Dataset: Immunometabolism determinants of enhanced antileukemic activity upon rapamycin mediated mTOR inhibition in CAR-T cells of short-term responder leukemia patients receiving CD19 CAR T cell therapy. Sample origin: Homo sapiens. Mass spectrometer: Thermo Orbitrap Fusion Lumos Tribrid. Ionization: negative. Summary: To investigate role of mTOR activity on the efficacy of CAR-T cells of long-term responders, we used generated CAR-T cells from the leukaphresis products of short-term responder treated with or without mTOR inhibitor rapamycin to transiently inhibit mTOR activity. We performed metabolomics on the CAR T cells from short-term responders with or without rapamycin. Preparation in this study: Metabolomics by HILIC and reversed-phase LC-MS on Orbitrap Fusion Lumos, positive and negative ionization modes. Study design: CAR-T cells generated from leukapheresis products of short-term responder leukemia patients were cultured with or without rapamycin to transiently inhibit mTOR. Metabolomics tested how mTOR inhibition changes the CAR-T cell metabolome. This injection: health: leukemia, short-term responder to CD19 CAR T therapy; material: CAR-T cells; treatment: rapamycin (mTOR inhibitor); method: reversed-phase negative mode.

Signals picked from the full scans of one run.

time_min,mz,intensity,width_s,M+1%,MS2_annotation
16.02,116.9285,1.1e7,4,-,
16.06,291.0073,9.3e5,99,-,
16.13,447.0274,9.2e5,110,-,
16.14,241.0105,8.9e5,94,-,
16.16,358.9948,2.1e6,87,-,
16.16,405.0169,2.0e6,100,-,
16.16,373.0103,1.8e6,226,-,
16.16,383.0140,1.1e6,139,-,
16.16,419.0327,1.0e6,102,-,
16.16,259.0008,9.4e5,106,-,
16.17,351.0077,1.2e6,96,-,
16.17,445.0117,8.6e5,93,-,
16.17,354.9833,7.7e5,84,-,
16.17,451.0391,7.6e5,112,-,
16.30,453.3952,8.4e5,7,40,
16.33,391.0011,2.2e6,88,-,
16.38,307.0000,1.1e6,86,-,
16.41,116.9285,7.2e6,75,-,
16.49,374.9893,7.4e5,103,-,
16.50,423.3845,1.2e6,7,31,
16.50,403.0207,9.4e5,92,-,
16.53,286.9932,8.3e5,86,-,
16.55,423.0078,2.3e6,63,12,
16.55,325.1843,2.3e6,40,20,C18H29O3S-
16.55,334.9950,8.2e5,95,-,
16.56,437.0233,1.6e6,97,-,
16.56,371.0140,1.1e6,85,-,
16.56,367.0018,9.9e5,100,-,
16.56,413.0052,8.7e5,102,-,
16.56,370.9948,8.0e5,103,-,
16.56,302.9879,7.8e5,91,-,
16.57,112.9856,7.6e6,145,-,C2F3O2-
16.57,339.0072,1.3e6,103,-,
16.57,376.9855,1.1e6,33,-,
16.57,322.9941,9.2e5,98,-,
16.57,355.0004,8.4e5,94,-,
16.57,513.0183,7.5e5,99,-,
16.58,451.0024,1.5e6,74,14,
16.58,386.9895,1.2e6,74,-,
16.58,481.0122,9.5e5,91,-,
16.58,431.0151,9.4e5,95,-,
16.58,406.9962,9.4e5,76,-,
16.58,435.0272,7.9e5,91,-,
16.59,368.9985,1.5e6,107,-,
16.59,389.0050,1.3e6,81,-,
16.59,399.0083,1.0e6,97,-,
16.59,499.0028,7.8e5,62,-,
16.60,350.9888,8.1e5,57,-,
16.60,311.1688,2.9e6,22,-,C17H27O3S-
16.60,418.9961,1.6e6,68,-,
16.60,324.9919,9.4e5,94,-,
16.60,463.0218,7.9e5,98,-,
16.61,421.0117,1.3e6,62,-,
16.61,339.1999,1.3e6,27,-,
16.61,503.0152,8.1e5,77,-,
16.62,433.0116,1.5e6,99,-,
16.62,384.9930,9.2e5,59,-,
16.63,331.0006,7.5e5,91,-,
16.64,112.9856,8.0e6,4,-,
16.64,401.0052,1.6e6,102,-,
16.64,408.9923,1.2e6,32,-,
16.64,453.0181,9.6e5,87,-,
16.64,479.0336,7.6e5,104,-,
16.65,403.0015,9.1e5,74,-,
16.66,471.0087,9.1e5,86,-,
16.66,430.9960,7.7e5,73,-,
16.66,493.0120,7.7e5,81,-,
16.66,463.0024,7.5e5,87,-,
16.67,356.9984,1.9e6,34,-,
16.67,439.0024,1.0e6,62,-,
16.67,344.9969,7.8e5,34,-,
16.68,265.1478,2.9e6,43,-,C12H26O4S [M-H]-
16.68,469.0295,1.3e6,103,-,
16.68,505.0112,1.1e6,106,-,
16.68,435.0079,9.5e5,86,-,
16.68,529.0304,7.5e5,109,-,
16.69,455.0141,1.9e6,77,-,
16.69,497.0240,1.2e6,37,-,
16.69,473.0048,1.2e6,87,-,
16.69,449.0060,1.1e6,86,-,
16.69,415.0210,1.0e6,118,-,
16.69,485.0243,8.7e5,74,-,
16.69,547.0210,8.5e5,96,-,
16.69,468.9926,8.0e5,35,-,
16.69,533.0052,7.7e5,95,-,
16.71,465.0178,1.5e6,96,-,
16.71,483.0084,1.5e6,77,-,
16.71,416.9996,1.1e6,86,-,
16.71,519.0265,9.6e5,116,-,
16.71,500.9991,8.3e5,81,-,
16.71,537.0174,8.1e5,110,-,
16.74,487.0202,1.5e6,96,-,
16.74,440.9986,1.4e6,35,-,
16.74,515.0146,1.1e6,94,-,
16.75,501.0359,8.3e5,114,-,
16.77,112.9856,8.7e6,17,-,C2F3O2-
16.77,248.9605,1.3e6,19,-,
16.77,223.0284,8.6e5,14,-,
16.78,722.5130,7.9e5,23,45,
16.81,316.9481,8.7e5,18,-,
